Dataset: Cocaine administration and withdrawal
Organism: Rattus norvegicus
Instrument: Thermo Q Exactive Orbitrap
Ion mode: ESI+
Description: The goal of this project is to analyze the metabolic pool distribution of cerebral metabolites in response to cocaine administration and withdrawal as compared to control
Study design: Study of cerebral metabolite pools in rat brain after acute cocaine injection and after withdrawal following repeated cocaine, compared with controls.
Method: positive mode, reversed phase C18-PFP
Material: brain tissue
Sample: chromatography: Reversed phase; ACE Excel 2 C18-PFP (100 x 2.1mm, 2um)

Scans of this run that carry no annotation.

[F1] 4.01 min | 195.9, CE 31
164.0 999
163.2 219
178.1 192
177.1 132
154.2 106
137.1 69
134.2 59
135.2 53
151.1 53
179.1 45

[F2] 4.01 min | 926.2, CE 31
868.1 999
831.5 606
718.3 541
592.2 356
520.3 353
859.2 208
832.5 173
719.4 126
405.2 119
903.7 87

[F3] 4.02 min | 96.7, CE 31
69.2 999
79.1 278
55.3 149
80.7 47

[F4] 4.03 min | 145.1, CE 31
85.1 999
127.1 547
86.1 69
103.1 50
99.1 44

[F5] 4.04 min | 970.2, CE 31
939.6 999
954.9 812
951.2 706
947.4 657
915.0 585
946.4 577
932.4 520
957.0 497
940.2 497
938.8 447

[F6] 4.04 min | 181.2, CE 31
134.1 999
133.2 587
135.1 218
149.0 138
132.2 37
162.0 37
163.1 34

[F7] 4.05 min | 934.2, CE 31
915.2 999
919.0 821
912.3 624
901.4 601
876.5 549
910.5 516
916.2 505
882.2 504
883.2 482
923.3 467

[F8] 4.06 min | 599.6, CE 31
582.2 999
583.0 403
273.6 313
251.7 307
568.9 302
229.9 259
538.0 256
221.1 255
295.5 224
546.7 156

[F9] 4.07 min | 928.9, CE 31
882.8 999
885.1 891
883.4 810
826.5 436
821.4 307
879.3 279
501.5 202
429.3 156
888.4 148
901.0 137

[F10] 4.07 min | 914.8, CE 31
848.7 999
792.1 943
839.7 382
726.6 298
783.6 282
735.6 211
782.9 173
849.6 163
840.7 160
740.5 145

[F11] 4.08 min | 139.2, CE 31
69.0 999
121.1 210
83.1 103
95.0 50
139.1 46
97.1 40

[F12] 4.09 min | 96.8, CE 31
69.2 999
55.0 329
78.9 299
68.0 174
97.0 45
79.7 43

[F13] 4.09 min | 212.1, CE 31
195.1 999
194.4 128
193.1 113
119.1 35
151.1 30

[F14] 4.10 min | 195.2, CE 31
134.1 999
135.1 271
133.3 95

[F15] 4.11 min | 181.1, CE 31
134.1 999
133.2 669
135.1 201
149.0 140
132.3 43
162.0 39
163.0 35

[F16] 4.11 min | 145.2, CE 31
85.1 999
127.0 570
86.1 62
99.1 51
103.1 45

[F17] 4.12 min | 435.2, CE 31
423.7 999

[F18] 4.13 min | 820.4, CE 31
761.3 999
787.4 532
765.7 474
530.3 271
729.3 189
760.7 158
764.3 140
783.2 125
806.8 115
802.3 99

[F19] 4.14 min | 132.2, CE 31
86.1 999

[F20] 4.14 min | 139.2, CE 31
69.0 999
121.1 876
107.1 204
83.1 147
139.1 105
95.1 105
97.1 70
111.2 43
125.1 40
122.2 37

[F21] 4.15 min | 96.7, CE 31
69.1 999
55.2 295
79.1 244
68.2 181
97.1 109

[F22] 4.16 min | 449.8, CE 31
438.2 999

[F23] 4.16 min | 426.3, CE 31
380.3 999
381.3 243
382.3 143
324.2 94
383.4 35
365.3 33

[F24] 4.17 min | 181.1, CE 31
134.1 999
133.2 623
135.1 231
149.0 164
162.1 41
132.1 31

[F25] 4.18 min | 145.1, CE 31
85.1 999
127.1 562
86.1 71
103.1 54
99.1 48

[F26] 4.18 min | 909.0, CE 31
849.9 999
854.3 296
876.0 201
530.4 122
851.1 114
871.5 101
847.6 87
864.4 71
643.5 50
882.6 48

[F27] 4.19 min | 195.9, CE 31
164.0 999
163.3 270
178.1 196
177.1 183
154.2 114
134.1 83
137.2 82
151.0 68
135.1 54
167.1 54

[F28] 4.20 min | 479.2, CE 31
467.7 999

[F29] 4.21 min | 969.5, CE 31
947.4 999
953.1 971
957.6 893
938.4 754
946.4 688
948.3 662
954.0 563
913.0 462
925.5 461
929.5 448

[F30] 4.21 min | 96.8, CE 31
69.2 999
79.1 443
55.3 194
97.2 85
65.2 45
